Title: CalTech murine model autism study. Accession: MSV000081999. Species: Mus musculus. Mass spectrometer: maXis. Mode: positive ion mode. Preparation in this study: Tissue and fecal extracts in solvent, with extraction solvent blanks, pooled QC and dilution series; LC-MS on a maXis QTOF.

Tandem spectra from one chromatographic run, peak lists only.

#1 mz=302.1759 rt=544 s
M/Z	Relative [%]
240.0978	100
291.1702	72
184.0701	58
282.1642	41
299.6730	25
283.1766	20
125.0038	20
282.3097	16
112.9930	13
132.1433	13
198.9759	11
118.9179	10
240.0316	10
282.2772	10
268.1686	9
83.0158	9
83.0384	9
241.1153	9

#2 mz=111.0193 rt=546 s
M/Z	Relative [%]
88.0026	100
87.0032	45
99.0107	42
97.0098	26
101.0113	20
106.0132	20
82.9974	18
96.0111	18
83.9989	16
100.0064	16
80.0076	15
77.9951	14
91.0067	14
108.0465	14
97.9990	12
109.0162	11

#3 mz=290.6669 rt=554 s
M/Z	Relative [%]
240.0988	100
282.1586	89
184.0729	76
267.2709	66
252.0059	60
268.2767	58
149.0372	53
289.1285	52
250.1310	48
124.9939	47
237.9885	45
249.8605	45
154.0069	40
167.0433	40
241.1005	40
136.9310	39
109.0981	37
162.9388	37

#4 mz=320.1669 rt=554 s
M/Z	Relative [%]
184.0717	100
314.0287	99
210.9688	77
282.1610	73
240.0969	67
291.1583	66
158.0291	54
139.0325	48
224.0018	43
269.0050	38
311.6655	37
300.6792	36
309.1645	35
180.9445	33
136.9295	32
256.0392	32
275.1312	32
167.0396	30

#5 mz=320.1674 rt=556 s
M/Z	Relative [%]
291.1746	100
282.1625	87
283.1713	48
240.1013	47
136.9257	46
286.0520	41
254.1377	36
306.6725	36
136.0621	33
270.9569	33
282.8272	31
299.6834	31
117.9965	30
151.0935	30
184.0715	29
191.1368	29
259.0175	28
173.0826	25

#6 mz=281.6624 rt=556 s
M/Z	Relative [%]
118.9213	100
184.0720	96
104.1061	69
240.1028	65
81.0729	56
180.9549	56
162.9496	51
175.9274	48
213.9580	46
220.8766	45
113.9972	41
244.0291	39
86.0946	38
195.1765	38
229.8599	38
233.9351	38
88.0373	37
112.9880	37

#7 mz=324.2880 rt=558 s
M/Z	Relative [%]
324.2898	100
307.2580	15
88.0379	14
291.1636	12
136.9353	11
322.1781	11
162.9473	8
234.9910	8
184.0711	8
261.8983	7
245.2245	7
277.2102	7
210.9680	7
109.0947	6
292.1392	6
118.9177	6
154.9273	6
260.9771	6

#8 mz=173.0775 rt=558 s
M/Z	Relative [%]
173.0756	100
87.0022	12
90.9481	11
102.9958	10
109.9706	10
146.0559	8
113.0227	7
100.9898	7
149.9608	5

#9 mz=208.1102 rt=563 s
M/Z	Relative [%]
208.1095	100
150.0658	20
144.0009	13
204.1043	13
82.9438	12
162.0067	12
185.1087	12
84.9635	10
190.9842	10
145.0973	9
184.9484	9
190.0775	8
191.1787	7
125.9761	7
153.0206	7
194.9796	6
98.9813	6

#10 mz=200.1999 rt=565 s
M/Z	Relative [%]
200.2027	100
175.9831	20
158.0104	19
98.9744	13
159.9715	11
125.9662	10
109.9388	10
177.9475	10
108.0425	10
74.9307	8
109.1006	7
157.9502	7
133.1002	6
157.9791	6

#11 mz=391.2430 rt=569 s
M/Z	Relative [%]
184.0714	100
391.2450	87
372.2968	11
212.0991	10
185.0885	10
111.0382	9
154.9984	8
228.9990	8
185.0620	8
371.7713	8
276.9271	7
180.1390	7
369.3786	6
380.2571	6
95.0818	6
192.1374	6
363.9521	6
123.1156	6

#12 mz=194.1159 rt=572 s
M/Z	Relative [%]
194.1185	100
135.0423	33
131.9649	10
174.9477	10
177.1018	10
97.0235	9
154.0357	8
153.9812	6
171.0630	6

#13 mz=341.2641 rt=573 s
M/Z	Relative [%]
341.2653	100
316.6718	12
331.6727	12
104.9996	11
339.2861	11
339.1427	10
240.2430	9
291.2620	9
132.0875	9
213.9735	9
161.0930	9
192.9559	9
257.8993	9
329.6520	9
111.0565	8
280.1322	8
298.2556	8
212.1007	8

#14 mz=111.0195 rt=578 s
M/Z	Relative [%]
88.0031	100
97.0081	93
87.0030	59
83.9956	44
100.0112	36
99.0064	32
106.0144	29
77.9994	26
96.0109	26
78.9994	19
92.9782	19
89.0077	15
93.0023	14
90.9880	14
98.0071	14
90.0090	14
105.0095	13
97.9967	12

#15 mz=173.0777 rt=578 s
M/Z	Relative [%]
173.0766	100
149.9369	21
115.9654	10
114.9472	6

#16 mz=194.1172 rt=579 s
M/Z	Relative [%]
135.0399	100
136.0457	30
188.9637	30
172.9993	27
152.1189	22
107.0425	21
154.9421	18
152.9364	17
161.0223	15
184.9464	15
182.0703	12
126.1435	10
126.1559	10

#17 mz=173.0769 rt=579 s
M/Z	Relative [%]
173.0784	100
149.9835	11
156.0932	11
86.0949	9
130.0591	8
154.9282	8
155.9738	7
126.9643	7
140.0521	7
84.9352	6
135.9659	5
165.9685	5

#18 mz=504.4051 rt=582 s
M/Z	Relative [%]
504.4037	100
184.0721	13
85.0281	9
368.1963	7
95.0834	7
123.0788	5
501.2496	5
438.1956	4
304.8458	4
379.9353	4
448.7285	4
367.1933	4
333.2065	4
144.1047	3
205.1964	3
442.2990	3
219.0765	3
481.2666	3

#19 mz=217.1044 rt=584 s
M/Z	Relative [%]
217.1035	100
204.1852	11
181.9668	9
97.0807	9
163.9852	8
154.9960	7
151.9380	7
166.9855	7
128.0643	6
187.1489	5
197.8995	5
146.1104	5
153.0779	5
191.0029	5
178.9616	5
157.9735	4
174.9645	4
182.9913	4

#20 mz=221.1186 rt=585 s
M/Z	Relative [%]
221.1185	100
131.0004	20
184.0979	12
117.0672	10
93.0684	7
119.0842	7
91.0520	7
212.1154	7
175.0914	6
105.0746	6
207.0277	6
82.9781	6
79.0530	5
81.0688	5
136.0555	4
149.0147	4
129.0724	4
98.9737	4

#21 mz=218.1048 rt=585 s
M/Z	Relative [%]
81.0681	100
197.1200	84
131.0004	74
119.0820	65
167.9932	40
167.0270	39
176.0579	38
152.0549	36
209.0821	36
149.0162	32
157.9696	32
203.0130	32
153.9958	28
156.9543	28
164.9913	28
116.9849	27
186.0094	27
153.0497	26

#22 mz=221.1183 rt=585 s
M/Z	Relative [%]
221.1186	100
131.0013	37
212.1141	12
112.9896	10
184.1001	8
149.0102	8
91.0513	7
106.0737	5
105.0654	4
203.1008	4
163.0777	4
167.0225	4
134.1037	4
131.0832	4
165.0215	3
197.1123	3
114.0616	3
119.0382	3

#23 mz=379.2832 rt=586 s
M/Z	Relative [%]
379.2858	100
287.2365	86
269.2245	43
377.2686	29
203.1793	25
157.0996	24
189.1644	23
288.2367	22
175.1525	18
259.2407	17
187.1477	17
79.0549	17
161.1290	17
137.1335	16
361.2701	15
81.0685	15
95.0859	15
159.1149	14

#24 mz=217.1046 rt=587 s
M/Z	Relative [%]
217.1040	100
130.9992	25
164.9830	23
82.0217	14
149.0136	12
181.0178	10
183.1112	9
190.9829	8
197.1321	8
79.0531	8
173.9850	7
209.0871	7
133.0979	6
135.1171	6
140.0030	6
157.9871	6
140.9794	5
116.9862	5

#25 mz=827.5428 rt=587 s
M/Z	Relative [%]
425.2645	100
184.0716	78
343.1890	21
426.2736	16
455.3487	15
825.4601	14
477.2033	9
824.5031	9
427.2683	8
126.9369	7
282.2914	7
425.2118	7
124.9951	7
221.1225	7
653.6263	7
361.1763	7
185.0769	7
314.2709	7

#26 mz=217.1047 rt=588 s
M/Z	Relative [%]
217.1017	100
164.9837	23
115.0588	17
177.0535	16
143.9554	15
131.0883	14
133.9588	14
125.1329	14
197.0804	14
159.1196	13
95.0831	13
174.1292	13
137.1225	12
81.0706	12
107.0846	12
148.0836	12
152.9967	12
162.9992	12

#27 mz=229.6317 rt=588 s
M/Z	Relative [%]
209.1183	100
130.9987	18
149.0116	18
218.1229	14
181.1071	5
172.1005	4
91.0543	3
210.1248	2
175.1139	2
218.0973	2
200.1184	2
117.0646	2
210.0971	2
208.8128	2
170.1052	2
79.0514	2
105.0696	2
119.9738	2

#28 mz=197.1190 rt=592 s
M/Z	Relative [%]
130.9990	100
197.1190	61
149.0101	49
81.0696	23
109.0979	13
178.1684	9
98.9738	8
105.0676	7
79.0532	6
95.0838	6
112.9881	5
114.9391	5
111.9869	5
99.0790	5
166.1807	5
167.9713	4
121.1007	4
155.1311	4

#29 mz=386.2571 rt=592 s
M/Z	Relative [%]
386.2572	100
209.1208	18
343.1945	16
337.2075	14
263.2355	12
131.0018	12
172.0964	11
95.0833	10
319.1943	8
233.0087	5
346.4057	5
234.9909	5
361.2227	5
161.0220	5
217.0182	5
142.0262	5
384.7339	4
167.0079	4

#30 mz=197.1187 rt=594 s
M/Z	Relative [%]
197.1187	100
131.0002	59
149.0144	22
95.0846	20
123.1122	16
175.9825	16
79.0528	15
97.0638	13
155.9720	12
174.8744	12
109.0990	11
134.0912	11
81.0631	10
157.1739	10
161.1353	10
112.9874	10
182.8971	10
100.9892	9

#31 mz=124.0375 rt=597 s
M/Z	Relative [%]
124.0389	100
80.0479	3
112.0097	3
100.0277	3
113.9594	2
93.9009	1

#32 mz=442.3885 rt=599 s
M/Z	Relative [%]
442.3914	100
281.2918	11
314.2768	10
439.7330	9
85.0280	9
313.2740	7
184.0770	6
337.2011	6
383.3069	6
401.1752	6
440.2844	6
335.7150	6
340.8350	6
133.0234	6
171.1126	6
210.9649	6
323.1744	5
420.7597	5

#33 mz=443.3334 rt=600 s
M/Z	Relative [%]
443.3346	100
123.1112	4
441.1507	4
371.7746	3
294.9992	3
159.1177	3
184.0716	3
440.7749	3
247.2427	3
79.0542	3
309.1028	3
294.1573	2
384.3232	2
441.2638	2
97.0471	2
399.7677	2
413.2851	2
171.9872	2

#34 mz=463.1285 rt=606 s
M/Z	Relative [%]
223.0612	100
225.0403	88
299.0594	57
297.0818	47
124.9994	40
184.0738	40
207.0352	34
339.2849	33
208.0309	24
461.4159	22
339.3137	21
421.7853	21
281.0449	20
285.0146	19
441.7446	19
449.8697	19
224.0637	18
461.2701	18

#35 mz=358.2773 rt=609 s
M/Z	Relative [%]
358.2768	100
312.2691	21
254.2824	19
323.1485	12
152.0702	11
342.2538	11
323.2434	10
341.2566	9
224.8818	8
289.9094	8
313.2673	8
338.3393	7
316.9331	7
329.1379	7
356.2454	7
314.1792	7
338.3049	7
348.9598	6

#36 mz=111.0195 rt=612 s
M/Z	Relative [%]
88.0022	100
97.0071	62
100.0131	58
78.9980	47
111.0168	32
87.0027	16
109.0199	16
106.0135	15
79.0179	14
91.0052	12
108.9614	12
79.9970	6

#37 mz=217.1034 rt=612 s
M/Z	Relative [%]
217.1037	100
133.9309	18
174.9602	10
151.9370	7
193.9680	6
173.0466	6
175.9576	5
192.9631	5
135.9256	5
174.8602	4
213.0099	4
166.9763	4
188.0186	4
179.0389	3
203.0187	3
153.9357	3
193.0191	3
132.9503	2

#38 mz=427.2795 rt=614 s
M/Z	Relative [%]
427.2755	100
375.2537	9
283.1513	8
350.6852	8
343.1964	8
295.9297	8
388.0486	7
261.9718	7
383.2555	7
425.7534	6
411.3642	6
121.0997	6
157.0450	6
405.7771	6
113.0933	5
119.0828	5
154.9420	5
167.1050	5

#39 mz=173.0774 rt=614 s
M/Z	Relative [%]
173.0773	100
142.9494	12
160.0005	9
86.0966	9
104.9878	7
130.9291	7
143.9774	7
168.9543	5

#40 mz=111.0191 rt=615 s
M/Z	Relative [%]
97.0085	100
87.0031	35
88.0025	26
106.0136	20
100.0117	10
111.0171	10
89.0010	9
102.0190	9
99.0131	8
93.0259	7
92.9020	6

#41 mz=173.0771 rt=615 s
M/Z	Relative [%]
173.0775	100
113.0298	12
156.0617	12
154.9644	11
153.9801	10
149.9605	8
153.9548	6

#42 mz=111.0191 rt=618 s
M/Z	Relative [%]
100.0123	100
97.0072	52
109.0148	45
91.0077	42
88.0043	36
78.9973	30
99.0179	24
106.0128	17
87.0022	16
98.0037	13
82.9972	12
79.9957	11
89.0013	9
107.0136	7
79.0155	7
83.9936	7
99.9320	6

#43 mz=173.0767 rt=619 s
M/Z	Relative [%]
173.0782	100
133.9656	12
153.9519	7
131.9951	6
131.0767	6
133.9294	6
88.0741	5
158.9302	4

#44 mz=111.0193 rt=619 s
M/Z	Relative [%]
88.0031	100
97.0094	58
100.0124	50
78.9967	37
83.9957	20
87.0033	18
79.9927	12
92.0039	11
111.0182	10
108.9305	10
101.0092	9
98.9540	7
109.0173	6
101.0920	6
109.0351	5

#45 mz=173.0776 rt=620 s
M/Z	Relative [%]
173.0773	100
100.0411	9
155.9657	8
161.0314	8
149.9370	7
154.9681	7
155.1037	6
133.8859	6
96.0478	5

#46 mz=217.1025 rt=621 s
M/Z	Relative [%]
217.1042	100
135.9242	23
131.0009	14
133.9265	13
207.1335	11
158.0785	10
149.0149	9
176.9706	8
157.1387	6
174.9578	6
176.9479	6
192.9776	6
194.9588	6
161.9901	5
81.0691	4
199.0736	4

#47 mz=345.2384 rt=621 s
M/Z	Relative [%]
345.2391	100
343.1982	30
240.2290	6
148.9975	5
161.0622	5
248.8487	5
161.0918	5
122.0249	5
253.1048	5
247.0197	5
147.1127	5
327.1977	5
259.1309	4
99.0807	4
175.0736	4
319.9895	4
93.0659	4
135.9241	4

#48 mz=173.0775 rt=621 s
M/Z	Relative [%]
173.0795	100
130.0619	16
133.9267	14
113.9565	13
114.0867	11
98.0671	9
140.9545	8
149.9647	8
148.9391	7
132.9501	6
151.9377	6

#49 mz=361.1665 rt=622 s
M/Z	Relative [%]
361.1668	100
263.0551	35
151.0947	31
223.0193	29
342.2398	27
82.0716	26
359.2388	25
205.0206	22
225.0324	22
155.0016	21
305.1117	20
131.0024	20
170.9904	20
189.0054	20
265.0708	20
184.9860	19
148.9924	19
179.0047	19

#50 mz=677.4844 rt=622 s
M/Z	Relative [%]
677.4808	100
674.5428	9
371.2660	8
523.3862	6
675.4380	4
524.3903	3
264.2679	3
184.0773	3
489.7641	3
567.8732	3
523.8793	3
387.7387	2
307.2589	2
675.5012	2
122.1070	2
405.1784	2
321.2518	2
349.2093	2

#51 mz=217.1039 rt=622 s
M/Z	Relative [%]
217.1043	100
208.1342	13
175.0834	11
133.9305	9
152.9712	9
207.1330	8
192.9971	8
205.0492	8
205.1877	7
173.0977	7
135.0655	6
159.0798	6
198.9402	5

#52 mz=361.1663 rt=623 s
M/Z	Relative [%]
361.1662	100
185.0118	43
201.0028	36
213.0158	33
130.9974	31
203.0291	31
191.0104	29
164.9913	25
167.0101	25
177.0161	25
150.9806	24
342.2507	24
168.0093	22
179.0136	22
189.0148	20
196.9896	20
231.0293	20
225.0454	20

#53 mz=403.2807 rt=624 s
M/Z	Relative [%]
403.2797	100
343.1949	24
155.0736	4
389.2621	4
80.9461	4
163.0439	4
184.0750	4
267.0348	4
400.3298	4
147.9255	4
245.1853	4
380.2495	4
135.0031	4
210.1246	4
350.1986	4
387.0613	4
127.1211	4
167.0157	4

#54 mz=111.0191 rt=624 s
M/Z	Relative [%]
88.0034	100
89.0028	41
101.0107	39
98.0003	27
100.0121	26
97.0086	22
83.9944	20
78.9975	19
91.0102	14
96.0103	14
99.9942	13
106.0163	9
103.8957	8
109.0194	8

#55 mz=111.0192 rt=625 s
M/Z	Relative [%]
100.0126	100
97.0074	81
97.9970	56
89.0016	50
78.9977	49
88.0016	39
101.0078	26
92.8774	13
97.1241	9

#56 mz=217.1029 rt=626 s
M/Z	Relative [%]
217.1036	100
112.9898	23
207.1260	12
109.1002	12
135.9254	9
151.9393	9
149.0081	8
215.1775	8
133.9167	6
157.0253	6
174.9574	6
175.0123	6

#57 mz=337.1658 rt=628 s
M/Z	Relative [%]
337.1608	100
199.0040	23
189.0058	22
335.1133	18
319.1881	17
185.0098	16
162.9772	15
240.0402	15
146.9971	15
335.2581	15
83.0842	14
170.9758	14
225.0190	14
294.1886	13
197.0087	12
335.1653	12
164.9935	12
181.0489	12

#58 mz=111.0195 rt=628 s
M/Z	Relative [%]
88.0032	100
78.9976	92
97.0079	86
79.9969	42
83.9970	42
89.0017	42
109.0142	34
92.0037	25
106.0132	23
100.0112	23
101.0081	21
87.0070	20
98.9958	20

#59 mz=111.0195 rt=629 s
M/Z	Relative [%]
97.0082	100
88.0056	67
106.0123	30
97.9987	30
78.9983	18
100.0103	16
99.0117	15
83.9940	14
101.1217	8

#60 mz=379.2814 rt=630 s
M/Z	Relative [%]
379.2811	100
377.2822	12
80.9184	7
376.7793	7
377.2417	6
227.0470	5
376.2738	5
83.0834	5
370.2380	5
84.0407	4
177.0405	4
180.9711	4
157.0957	4
199.0020	3
247.0840	3
341.2308	3
95.0166	3
375.2487	2

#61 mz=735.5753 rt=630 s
M/Z	Relative [%]
379.2814	100
184.0733	80
380.2836	22
185.0788	10
735.5715	7
282.2796	6
599.5023	6
313.2762	5
732.5664	5
148.0103	4
376.3302	4
693.3347	4
733.5676	4
732.6058	4
415.1691	3
166.0631	3
184.0300	3
600.5101	3

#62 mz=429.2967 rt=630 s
M/Z	Relative [%]
429.2963	100
427.2437	10
427.2992	6
426.7823	5
85.0289	4
301.1332	3
190.0414	2
427.3559	2
302.1502	2
415.0866	1
184.0512	1
189.1727	1
376.2611	1
164.9061	1
173.0850	1
176.9821	1
271.1082	1
399.0382	1

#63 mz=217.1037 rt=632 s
M/Z	Relative [%]
217.1044	100
133.9291	13
122.0189	10
135.9242	9
205.1219	9
126.9640	7
174.9559	6
132.9976	5
156.0759	5
215.1181	4
136.0874	4

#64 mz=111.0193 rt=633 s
M/Z	Relative [%]
88.0036	100
97.0091	57
109.0187	26
100.0075	26
106.0162	23
78.9980	22
80.0008	20
98.0001	20
101.0082	18
89.0120	11
95.9957	11
88.9987	10
87.0043	9
91.0033	8
78.8841	7

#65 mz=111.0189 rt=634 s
M/Z	Relative [%]
88.0032	100
78.9971	50
87.0056	42
100.0139	37
97.0092	30
109.0175	28
101.0098	16
93.0039	14
100.1210	14
106.0134	14
111.0176	12
101.9409	11

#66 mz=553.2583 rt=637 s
M/Z	Relative [%]
553.2550	100
184.0728	5
119.0834	4
529.5069	3
539.4987	3
551.2789	3
428.4136	3
535.2500	3
471.7093	3
414.6919	2
533.2704	2
366.1396	2
416.9548	2
269.1363	2
121.0916	2
529.9789	2
327.2025	2
195.8426	2

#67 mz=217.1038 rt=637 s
M/Z	Relative [%]
217.1019	100
135.9182	13
136.9462	9
174.9601	8
133.9254	7
159.0671	7
140.9702	6

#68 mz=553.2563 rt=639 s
M/Z	Relative [%]
553.2516	100
184.0714	10
455.2510	7
281.9731	7
464.6922	7
472.1038	6
95.0836	6
157.0994	5
99.9818	5
550.3171	5
340.1527	4
140.9117	4
377.8959	4
401.9371	4
551.3501	4
120.0862	4
256.9890	4
156.9545	4

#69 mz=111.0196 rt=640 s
M/Z	Relative [%]
88.0018	100
78.9965	54
97.0080	41
98.0042	34
109.0184	29
100.0129	28
87.0004	13
96.0083	13
81.0552	13
84.0011	12
97.9893	11
93.9581	9
79.9979	8

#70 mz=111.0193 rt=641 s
M/Z	Relative [%]
100.0131	100
109.0180	56
88.0044	45
87.0044	35
97.0059	31
84.9594	22
101.0058	20
98.0063	18
105.9425	16
106.0159	16
83.9960	14
99.0490	14
102.0112	14
107.0141	10

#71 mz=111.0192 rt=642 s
M/Z	Relative [%]
88.0030	100
97.0088	97
78.9981	35
109.0202	34
98.0060	31
100.0121	25
99.0122	18
106.0138	18
92.9982	17
90.0057	11
107.0114	10
101.0047	9
87.0018	8
101.0476	4

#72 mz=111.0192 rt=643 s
M/Z	Relative [%]
88.0029	100
97.0088	72
78.9989	60
91.0063	36
106.0123	31
98.0020	24
100.0132	21
107.0132	18
109.0188	18
87.0036	17
101.0068	17
93.0006	16

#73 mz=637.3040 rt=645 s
M/Z	Relative [%]
637.3041	100
581.2433	55
337.0263	23
393.0824	16
582.2433	16
525.1804	15
526.1854	5
147.1152	5
239.0474	4
394.0882	4
469.1190	3
163.0121	3
583.2556	2
169.0743	2
527.1849	2
175.0112	2
338.0209	2
470.1498	2

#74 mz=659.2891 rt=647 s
M/Z	Relative [%]
659.2877	100
657.4479	48
184.0739	11
519.2691	9
451.1858	7
477.1518	6
424.8038	5
639.3171	5
340.7298	5
646.3891	5
168.1037	5
505.6877	5
215.1010	5
162.9459	5
324.2279	5
392.1678	4
335.2415	4
468.3727	4
